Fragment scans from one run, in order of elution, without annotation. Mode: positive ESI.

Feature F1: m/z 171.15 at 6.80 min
55.0551 8
72.0452 52
83.0862 13
89.0716 60
92.0501 4
93.0580 5
94.0614 5
171.1493 100

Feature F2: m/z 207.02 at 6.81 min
55.0187 11
115.9644 100
116.9722 24
129.9799 4
133.9748 47
143.0160 11
156.9906 7
165.9914 9
184.0017 28

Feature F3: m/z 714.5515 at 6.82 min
69.0707 18
79.0549 11
81.0705 11
83.0863 9
93.0705 10
94.0658 10
95.0860 12
96.0813 11
105.0704 12
108.0811 13
259.2428 12
276.2688 79
534.4885 34
696.5411 100

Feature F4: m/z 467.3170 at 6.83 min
89.8770 2
233.2861 2
242.0356 2
336.9577 2
467.3171 100

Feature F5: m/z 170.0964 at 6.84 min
65.0392 1
92.0501 14
93.0579 22
128.9507 1
146.9614 1
153.0698 1
170.0965 100

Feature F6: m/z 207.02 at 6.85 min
55.0187 11
115.9644 100
116.9723 29
133.9748 48
143.0162 11
156.9903 7
165.9910 13
184.0016 28

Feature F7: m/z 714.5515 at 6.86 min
56.0503 8
69.0707 15
79.0551 12
81.0705 9
91.0549 8
94.0657 8
96.0815 9
105.0702 9
108.0812 10
258.2424 10
259.2422 9
276.2689 74
534.4880 34
696.5410 100

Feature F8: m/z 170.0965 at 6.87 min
65.0393 1
92.0501 12
93.0578 18
128.9509 1
146.9616 1
153.0697 1
170.0965 100

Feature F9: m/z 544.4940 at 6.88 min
55.0550 4
60.0452 43
67.0549 4
69.0705 4
86.0608 4
95.0862 4
244.2280 3
264.2689 18
265.2514 4
282.2787 25
300.2897 5
508.4763 2
526.4836 22
544.4936 100

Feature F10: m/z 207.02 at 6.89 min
55.0188 9
115.9644 100
116.9722 25
129.9799 4
133.9747 56
143.0163 12
156.9906 6
165.9906 11
184.0015 31

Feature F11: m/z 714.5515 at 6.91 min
55.0550 9
69.0704 9
81.0707 9
91.0545 7
93.0713 7
94.0655 9
97.1018 7
105.0705 9
108.0811 8
262.2534 8
276.2686 81
534.4900 41
649.2742 7
696.5417 100

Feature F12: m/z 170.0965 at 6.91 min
65.0394 1
92.0501 12
93.0578 19
128.9508 1
146.9612 1
153.0699 1
170.0965 100

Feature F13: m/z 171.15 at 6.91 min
55.0552 8
72.0451 52
83.0862 13
89.0715 59
92.0500 3
93.0531 4
93.0583 6
94.0613 6
171.1492 100

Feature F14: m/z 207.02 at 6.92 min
55.0187 9
115.9644 100
116.9722 29
129.9795 4
133.9748 53
143.0161 13
156.9908 6
165.9912 10
184.0016 28

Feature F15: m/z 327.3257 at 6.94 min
57.0708 100
67.0074 14
71.0863 81
85.1019 50
90.9770 4
99.1174 4
110.9723 3
145.1225 28

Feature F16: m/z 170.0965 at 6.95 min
65.0394 1
92.0501 12
93.0579 19
128.9510 1
146.9614 1
153.0699 1
170.0965 100

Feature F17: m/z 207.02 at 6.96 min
55.0188 13
115.9644 100
116.9723 32
129.9796 5
133.9747 47
143.0161 15
156.9909 6
165.9912 12
184.0014 27

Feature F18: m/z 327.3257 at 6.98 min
57.0708 98
71.0863 100
85.1019 54
90.9773 10
99.1175 10
113.1328 3
145.1225 41

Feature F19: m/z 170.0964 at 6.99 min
65.0393 1
92.0501 13
93.0579 21
128.9510 1
146.9611 1
153.0699 1
170.0965 100

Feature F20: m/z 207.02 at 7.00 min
55.0187 11
115.9644 100
116.9723 32
133.9748 50
143.0161 15
156.9908 7
165.9915 11
184.0018 26

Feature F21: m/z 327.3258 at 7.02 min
57.0708 100
71.0863 83
85.1019 57
90.9772 9
99.1175 4
145.1225 62

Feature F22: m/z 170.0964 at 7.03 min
65.0395 1
92.0501 13
93.0579 21
128.9510 1
146.9611 1
153.0695 1
170.0965 100

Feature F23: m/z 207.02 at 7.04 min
55.0187 8
115.9644 100
116.9721 27
133.9747 41
143.0163 15
156.9908 6
165.9910 9
184.0016 26

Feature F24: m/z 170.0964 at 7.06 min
65.0392 1
92.0500 14
93.0578 21
128.9510 1
146.9618 1
153.0701 1
170.0964 100

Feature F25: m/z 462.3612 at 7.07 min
55.0188 69
57.0708 5
89.0060 14
105.0007 4
115.0216 25
143.0162 100
175.0429 19
193.0532 8
208.7917 5
239.0552 4
366.9437 5
409.0800 4
413.3095 7
445.3350 79

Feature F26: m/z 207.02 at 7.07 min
55.0187 11
115.9644 100
116.9723 28
133.9749 49
143.0159 12
156.9911 9
165.9910 8
184.0017 28

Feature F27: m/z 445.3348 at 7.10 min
55.0187 79
89.0061 14
115.0216 19
119.0162 3
143.0162 100
175.0424 35
193.0529 19
413.3086 27
445.3350 17

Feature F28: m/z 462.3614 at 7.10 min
55.0187 91
57.0706 4
89.0061 16
115.0215 19
119.0163 5
143.0162 100
175.0425 21
193.0528 14
413.3080 22
445.3347 90

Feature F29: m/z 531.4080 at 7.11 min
55.0186 7
57.0707 31
69.0704 4
71.0863 22
73.0292 19
77.0062 11
85.1019 10
97.1016 6
105.0010 87
123.0111 5
273.1885 6
291.1984 5
345.2094 7
531.4082 100

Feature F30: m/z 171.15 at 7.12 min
55.0551 9
72.0452 55
83.0863 13
89.0716 58
92.0500 3
93.0533 4
93.0580 5
94.0614 6
171.1493 100

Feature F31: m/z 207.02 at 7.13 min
55.0188 11
115.9645 100
116.9722 30
129.9800 3
133.9748 49
143.0164 14
156.9909 8
165.9913 10
184.0017 32

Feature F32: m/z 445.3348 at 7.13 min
55.0188 68
66.0469 3
89.0062 13
115.0217 20
119.0162 3
143.0163 100
175.0425 31
193.0532 17
413.3088 24
445.3355 15

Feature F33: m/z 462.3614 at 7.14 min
55.0187 70
89.0063 9
115.0215 21
143.0163 95
175.0425 25
193.0528 15
413.3080 27
445.3350 100

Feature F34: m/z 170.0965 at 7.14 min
65.0394 1
92.0501 14
93.0579 24
128.9508 1
153.0696 1
170.0965 100

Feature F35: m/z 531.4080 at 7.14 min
55.0186 11
55.0551 4
57.0708 34
58.9958 5
71.0864 24
73.0292 25
77.0063 11
85.1018 19
97.1019 6
105.0010 100
111.1167 4
273.1887 4
345.2126 5
531.4080 96

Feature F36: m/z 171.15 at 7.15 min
55.0551 11
72.0452 58
83.0863 14
89.0716 61
92.0500 3
93.0531 3
93.0582 6
94.0611 7
171.1493 100

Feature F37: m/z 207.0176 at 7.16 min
55.0188 11
115.9645 100
116.9723 30
133.9749 49
142.9754 3
143.0167 15
156.9904 4
165.9911 9
184.0016 31

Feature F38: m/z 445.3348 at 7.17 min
55.0187 75
66.0465 4
89.0062 12
115.0217 19
119.0163 3
143.0163 100
161.0265 3
175.0424 37
193.0531 23
413.3084 29
445.3347 16

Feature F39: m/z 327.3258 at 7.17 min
57.0342 6
57.0708 75
71.0863 62
85.1019 51
90.9773 22
145.1224 100
158.9643 9
221.2163 4
236.1117 4

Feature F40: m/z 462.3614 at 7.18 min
55.0187 77
89.0062 15
115.0216 17
143.0163 100
175.0422 21
193.0528 15
413.3086 21
445.3349 77

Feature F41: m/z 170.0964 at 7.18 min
65.0394 1
92.0501 13
93.0579 21
128.9509 1
152.0619 1
153.0699 1
170.0965 100

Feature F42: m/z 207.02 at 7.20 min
55.0187 12
115.9644 100
116.9724 30
129.9804 4
133.9748 49
143.0165 16
156.9912 8
165.9917 9
184.0015 27

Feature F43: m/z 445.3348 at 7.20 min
55.0188 75
57.0706 3
66.0467 4
89.0062 12
115.0216 16
143.0163 100
175.0425 30
193.0531 21
413.3087 28
445.3350 17

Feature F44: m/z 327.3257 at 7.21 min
57.0708 81
71.0863 73
72.9723 6
85.1020 36
90.9773 44
91.0732 5
92.0976 5
99.1178 5
145.1225 100
158.9644 11
162.8344 5
177.8757 5
211.8177 5

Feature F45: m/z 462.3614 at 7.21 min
55.0187 79
57.0707 5
89.0061 16
115.0216 23
143.0163 100
175.0426 20
193.0530 18
413.3090 25
445.3347 100

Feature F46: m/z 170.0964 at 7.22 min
65.0394 1
92.0501 13
93.0579 20
146.9614 1
153.0696 1
170.0965 100

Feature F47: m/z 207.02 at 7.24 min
55.0188 14
115.9644 100
116.9721 31
129.9800 4
133.9749 44
143.0159 20
156.9910 8
165.9911 8
184.0016 31

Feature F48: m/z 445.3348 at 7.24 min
55.0187 74
89.0062 11
115.0214 17
119.0164 4
143.0162 100
175.0424 29
193.0527 18
413.3090 26
445.3352 19

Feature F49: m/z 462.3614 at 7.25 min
55.0188 87
73.0293 4
89.0062 15
115.0217 23
143.0163 95
175.0423 20
193.0531 16
413.3086 25
445.3348 100

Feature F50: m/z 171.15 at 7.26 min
55.0551 10
72.0452 58
83.0863 14
89.0716 58
92.0501 4
93.0532 3
93.0585 6
94.0611 8
171.1492 100

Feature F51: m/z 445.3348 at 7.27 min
55.0187 86
89.0062 15
115.0215 20
143.0163 100
175.0424 39
193.0529 23
413.3084 31
445.3346 18

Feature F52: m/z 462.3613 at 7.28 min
55.0188 89
89.0063 14
115.0216 20
143.0163 94
175.0425 20
193.0526 15
413.3075 27
445.3348 100

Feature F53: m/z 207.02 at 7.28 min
55.0187 12
115.9644 100
116.9723 26
133.9749 45
143.0163 21
156.9906 5
165.9911 12
184.0013 29

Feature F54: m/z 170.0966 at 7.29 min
65.0395 1
92.0501 13
93.0579 19
128.9511 1
146.9613 1
153.0697 1
170.0965 100

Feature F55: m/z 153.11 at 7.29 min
79.9974 10
88.0049 16
89.0026 100
96.0103 6
97.0101 10
98.0078 64
100.0144 15
101.0113 11
107.0129 5
112.0184 19
112.0872 11
117.9599 26
135.9703 12
153.1133 11

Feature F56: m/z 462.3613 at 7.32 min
55.0187 71
89.0062 13
115.0217 17
143.0163 100
175.0426 20
193.0523 12
413.3071 21
445.3345 71

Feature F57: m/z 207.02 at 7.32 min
55.0187 16
73.0657 4
115.0223 3
115.9644 100
116.9721 29
133.9749 48
143.0162 26
156.9911 10
165.9914 13
184.0016 32

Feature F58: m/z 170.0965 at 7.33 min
65.0394 1
92.0501 13
93.0578 19
128.9509 1
146.9613 1
153.0703 1
170.0965 100

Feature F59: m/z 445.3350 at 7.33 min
55.0187 76
89.0063 11
115.0216 19
143.0163 100
175.0424 31
193.0529 24
413.3082 25
445.3372 15

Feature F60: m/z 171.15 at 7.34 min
55.0552 9
72.0452 62
83.0862 16
89.0716 65
92.0502 5
93.0532 3
93.0584 5
94.0611 7
171.1492 100

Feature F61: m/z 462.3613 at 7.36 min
55.0187 86
57.0706 3
89.0062 15
115.0218 21
143.0162 100
175.0422 17
193.0531 15
413.3089 19
445.3344 86

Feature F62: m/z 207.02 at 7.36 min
55.0187 13
115.9643 100
116.9725 28
133.9747 48
143.0162 16
156.9905 10
165.9909 9
184.0019 24

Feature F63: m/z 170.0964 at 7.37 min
65.0394 1
92.0501 13
93.0579 21
128.9510 1
153.0702 1
170.0965 100

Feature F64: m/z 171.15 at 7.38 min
55.0551 11
72.0451 54
83.0862 14
89.0716 63
92.0502 5
93.0526 2
93.0583 5
94.0610 7
171.1492 100

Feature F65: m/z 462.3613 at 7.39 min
55.0188 72
89.0061 14
115.0216 14
119.0162 4
143.0163 100
175.0430 21
193.0527 13
413.3076 22
445.3345 74

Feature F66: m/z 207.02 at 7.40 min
55.0186 18
115.0215 4
115.9644 100
116.9722 27
129.9800 4
133.9747 44
143.0164 22
156.9908 11
165.9903 6
184.0016 27

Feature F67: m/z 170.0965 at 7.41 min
65.0393 1
92.0501 14
93.0579 22
128.9509 1
152.0619 1
153.0699 1
170.0965 100

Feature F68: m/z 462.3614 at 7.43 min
55.0188 74
73.0293 4
89.0063 19
115.0217 22
143.0162 100
175.0426 20
193.0530 16
204.0010 4
241.7373 3
413.3093 24
445.3342 94

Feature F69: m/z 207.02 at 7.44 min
55.0186 16
115.9644 100
116.9722 25
133.9748 39
143.0163 25
156.9906 4
165.9915 12
184.0018 26

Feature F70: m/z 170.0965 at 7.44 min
65.0393 1
92.0500 15
93.0578 24
153.0703 1
170.0964 100

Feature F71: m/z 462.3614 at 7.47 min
55.0187 74
89.0062 9
115.0216 23
143.0161 100
175.0424 18
193.0535 7
286.1465 4
293.0419 3
385.3178 4
413.3086 19
445.3348 83

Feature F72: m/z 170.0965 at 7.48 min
65.0393 1
92.0500 12
93.0578 20
153.0699 1
170.0964 100

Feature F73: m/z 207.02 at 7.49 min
55.0186 13
115.9644 100
116.9723 26
129.9800 3
133.9748 50
143.0164 24
156.9909 6
165.9919 4
184.0014 29

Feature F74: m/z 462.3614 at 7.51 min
55.0187 77
70.8858 4
89.0062 15
115.0216 20
143.0162 100
175.0429 19
193.0530 15
394.2141 3
413.3098 26
445.3345 83

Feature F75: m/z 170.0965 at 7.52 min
65.0393 1
92.0501 12
93.0579 20
153.0696 1
170.0965 100

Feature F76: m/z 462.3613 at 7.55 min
55.0187 74
57.0708 4
73.0291 6
89.0061 16
115.0212 22
119.0157 6
143.0162 100
175.0422 22
191.9947 4
193.0532 18
400.8654 4
413.3097 23
445.3343 84

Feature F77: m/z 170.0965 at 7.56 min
65.0394 1
92.0501 13
93.0578 21
98.0717 1
124.0870 1
153.0698 1
170.0965 100

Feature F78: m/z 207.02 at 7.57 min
55.0186 16
115.0213 3
115.9643 100
116.9721 34
133.9747 48
143.0166 26
156.1928 3
156.9904 6
165.9907 7
184.0017 25

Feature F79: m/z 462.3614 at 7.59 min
55.0187 79
89.0061 6
101.0424 4
115.0217 19
143.0162 100
175.0427 19
193.0533 15
321.8054 4
348.2876 4
413.3084 19
445.3351 71

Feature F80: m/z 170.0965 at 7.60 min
65.0394 2
83.0609 1
92.0501 15
93.0579 22
124.0869 1
146.9614 1
152.0621 1
153.0708 1
170.0965 100

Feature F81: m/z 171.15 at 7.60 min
55.0551 9
72.0452 58
83.0861 13
89.0716 60
92.0501 4
93.0531 5
93.0579 5
94.0613 7
171.1492 100

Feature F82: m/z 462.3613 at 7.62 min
54.9598 5
55.0187 76
114.9222 5
115.0216 23
143.0162 100
164.1495 5
175.0426 19
193.0533 11
220.0385 5
413.3076 10
445.3351 78

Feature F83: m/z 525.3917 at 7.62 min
215.1133 2
251.0197 2
264.0110 3
525.3918 100

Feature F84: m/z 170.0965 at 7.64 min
65.0394 1
92.0501 12
93.0578 20
153.0701 1
170.0964 100

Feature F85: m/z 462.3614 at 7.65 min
55.0188 49
89.0059 7
104.9957 4
108.0387 5
115.0217 10
129.1195 4
143.0161 100
175.0424 23
193.0529 7
234.9167 5
237.1963 5
413.3071 18
445.2880 4
445.3356 72

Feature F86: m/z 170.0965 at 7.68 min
65.0393 1
92.0500 13
93.0578 21
153.0699 1
170.0964 100

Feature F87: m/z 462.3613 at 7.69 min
55.0188 70
89.0059 6
113.0696 5
115.0217 9
116.0783 4
121.1618 5
143.0161 87
175.0424 20
412.1770 5
413.3076 20
445.3354 100

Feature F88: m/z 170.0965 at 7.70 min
65.0393 1
92.0501 12
93.0579 19
153.0698 1
170.0964 100

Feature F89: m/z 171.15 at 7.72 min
55.0551 9
72.0452 55
83.0862 14
89.0715 61
92.0500 3
93.0531 3
93.0583 5
94.0611 6
171.1492 100

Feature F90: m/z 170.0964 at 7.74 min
65.0393 1
92.0501 14
93.0579 23
153.0702 1
170.0965 100

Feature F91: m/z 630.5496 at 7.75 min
55.0187 46
57.0707 15
71.0864 9
89.0062 40
115.0215 20
143.0163 51
416.1026 5
429.7411 4
431.3174 7
456.2896 5
565.0753 4
613.5229 100

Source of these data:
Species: Mortierella alpina
MS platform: Q Exactive Plus
Study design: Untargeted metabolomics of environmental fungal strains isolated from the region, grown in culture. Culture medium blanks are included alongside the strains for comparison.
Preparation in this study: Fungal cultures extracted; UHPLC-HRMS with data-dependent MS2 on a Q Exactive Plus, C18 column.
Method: UHPLC-HRMS ddMS2 C18 Q Exactive Plus
Title: environmental fungi dataset 01
